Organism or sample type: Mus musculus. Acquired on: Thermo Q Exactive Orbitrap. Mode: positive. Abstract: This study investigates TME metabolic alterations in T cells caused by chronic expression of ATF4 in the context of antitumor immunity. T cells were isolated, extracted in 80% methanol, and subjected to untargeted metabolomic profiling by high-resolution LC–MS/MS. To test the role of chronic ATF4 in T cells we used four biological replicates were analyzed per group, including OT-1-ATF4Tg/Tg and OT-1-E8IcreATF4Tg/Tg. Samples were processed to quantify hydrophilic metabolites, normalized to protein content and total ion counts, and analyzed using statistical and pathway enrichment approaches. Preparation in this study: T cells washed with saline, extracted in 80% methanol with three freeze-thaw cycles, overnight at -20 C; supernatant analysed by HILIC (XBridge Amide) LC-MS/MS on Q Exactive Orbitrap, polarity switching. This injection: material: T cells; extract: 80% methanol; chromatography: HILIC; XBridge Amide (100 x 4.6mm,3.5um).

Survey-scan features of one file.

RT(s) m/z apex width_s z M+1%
252 150.1123 2.7e4 60 - -
254 168.1229 8.9e4 45 - -
254 173.1647 3.5e4 50 - -
254 216.1592 3.0e4 22 - -
255 195.1226 2.9e5 46 1 11
255 233.0783 1.9e5 48 - -
255 139.9145 1.2e5 32 - -
255 184.1079 7.0e4 72 - -
255 395.4104 4.2e4 27 - -
255 393.1458 3.1e4 10 - -
257 146.0810 4.8e5 75 - -
257 132.0969 2.9e5 29 - -
257 118.0818 6.1e4 72 - -
257 199.1439 5.8e4 158 - -
257 84.0573 5.1e4 135 - -
257 166.0789 4.1e4 24 - -
257 393.1624 3.8e4 9 - -
257 163.0267 3.2e4 29 - -
257 135.1012 2.4e4 240 - -
257 142.0863 2.0e4 40 - -
259 132.0977 3.1e5 19 - -
259 123.9408 7.4e4 26 - -
259 224.8921 2.0e4 10 - -
261 220.1329 2.7e4 101 - -
262 151.0963 1.1e5 51 - -
264 198.2088 1.8e5 7 2 21
264 124.0586 1.4e5 55 - -
264 103.1229 2.7e4 129 - -
266 142.1224 2.5e4 48 - -
266 129.0739 2.0e4 27 - -
268 192.1593 2.0e5 82 1 10
268 217.1044 1.2e5 46 - -
268 206.1385 7.3e4 44 - -
268 96.0636 5.5e4 156 - -
268 118.0919 3.2e4 46 - -
268 116.1069 2.2e4 43 - -
268 197.0919 2.2e4 117 - -
269 393.1829 5.7e4 12 - -
269 114.1277 2.2e4 65 - -
269 296.9322 2.1e4 21 - -
269 704.5526 1.9e4 22 - -
269 154.0609 1.8e4 31 - -
273 182.9817 1.1e5 60 - -
273 280.9584 4.6e4 43 - -
273 94.9296 2.1e4 17 - -
273 377.2616 1.9e4 28 - -
274 80.9478 2.6e4 52 - -
274 264.9846 2.6e4 50 - -
278 198.9556 1.8e5 57 - -
278 189.0521 1.5e5 45 - -
278 524.5762 7.9e4 50 1 43
278 173.0782 6.3e4 46 - -
278 158.8430 3.5e4 40 - -
278 99.0552 3.5e4 148 - -
278 157.1333 3.3e4 151 - -
278 435.3153 3.2e4 40 - -
278 166.9505 3.1e4 119 - -
278 150.9765 2.9e4 124 - -
278 152.0816 2.1e4 121 - -
278 113.1073 2.0e4 7 - -
278 180.1129 1.9e4 10 - -
278 143.1177 1.9e4 19 - -
278 758.6013 1.9e4 22 - -
281 425.1354 3.0e4 17 - -
281 167.0077 2.4e4 40 - -
283 112.0869 8.0e4 165 - -
283 123.0844 5.5e4 158 - -
283 122.0634 1.8e4 38 - -
285 132.0966 2.2e5 43 - -
285 226.1546 4.3e4 139 - -
285 166.0793 3.8e4 34 - -
285 289.1865 2.5e4 69 - -
286 242.1495 6.1e4 100 - -
286 276.1338 4.1e4 149 - -
286 156.8451 2.9e4 41 - -
286 200.9538 2.5e4 43 - -
288 414.2145 3.8e5 29 1 25
288 398.2406 9.2e4 29 - -
288 212.1391 2.3e4 139 - -
288 254.1606 2.0e4 60 - -
290 74.0964 4.4e5 127 - -
290 552.6073 1.0e5 58 - -
290 395.2912 2.9e4 36 - -
290 393.2070 2.7e4 55 - -
290 192.1017 2.5e4 93 - -
290 151.1228 2.4e4 139 - -
290 654.3299 2.0e4 41 - -
290 196.1330 1.9e4 12 - -
292 326.3776 2.9e4 31 - -
292 200.1390 2.6e4 19 - -
292 60.0639 1.9e4 45 - -
292 144.9818 1.9e4 55 - -
293 131.1292 6.8e4 108 - -
293 837.5298 2.5e4 45 - -
293 240.1339 2.4e4 74 - -
295 284.3306 3.4e5 19 1 21
295 393.1933 6.0e4 34 - -
295 181.1081 3.6e4 102 - -
295 166.0931 2.9e4 12 - -
295 214.1182 2.5e4 60 - -
